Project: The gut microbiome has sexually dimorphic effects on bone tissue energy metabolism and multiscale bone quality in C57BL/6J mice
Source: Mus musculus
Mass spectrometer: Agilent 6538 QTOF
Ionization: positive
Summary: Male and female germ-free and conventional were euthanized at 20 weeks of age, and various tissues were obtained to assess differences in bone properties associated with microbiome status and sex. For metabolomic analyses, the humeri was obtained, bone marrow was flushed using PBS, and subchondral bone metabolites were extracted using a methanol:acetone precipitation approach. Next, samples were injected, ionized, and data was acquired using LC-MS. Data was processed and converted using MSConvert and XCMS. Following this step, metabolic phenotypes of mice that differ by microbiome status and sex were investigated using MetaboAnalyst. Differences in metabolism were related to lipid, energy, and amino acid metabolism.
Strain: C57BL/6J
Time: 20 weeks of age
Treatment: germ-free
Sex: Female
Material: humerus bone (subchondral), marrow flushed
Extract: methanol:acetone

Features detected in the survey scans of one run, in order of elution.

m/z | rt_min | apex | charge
231.058 | 24.45 | 2.2e3 | -
268.257 | 24.45 | 2.0e3 | -
870.773 | 24.45 | 1.8e3 | -
102.215 | 24.45 | 1.7e3 | -
162.996 | 24.55 | 5.7e3 | -
126.969 | 24.55 | 2.5e3 | -
139.121 | 24.59 | 3.5e3 | -
102.292 | 24.66 | 1.5e3 | -
694.824 | 24.68 | 2.4e3 | -
227.158 | 24.68 | 2.3e3 | -
635.874 | 24.68 | 1.6e3 | -
147.087 | 24.73 | 2.4e3 | -
139.117 | 24.75 | 3.2e3 | -
254.244 | 24.75 | 1.8e3 | -
102.215 | 24.75 | 1.8e3 | -
200.945 | 24.77 | 4.4e3 | -
437.183 | 24.77 | 2.7e3 | -
139.100 | 24.80 | 3.3e3 | -
948.800 | 24.80 | 1.5e3 | -
291.116 | 24.82 | 2.0e3 | -
102.232 | 24.84 | 1.6e3 | -
269.991 | 24.89 | 3.0e3 | -
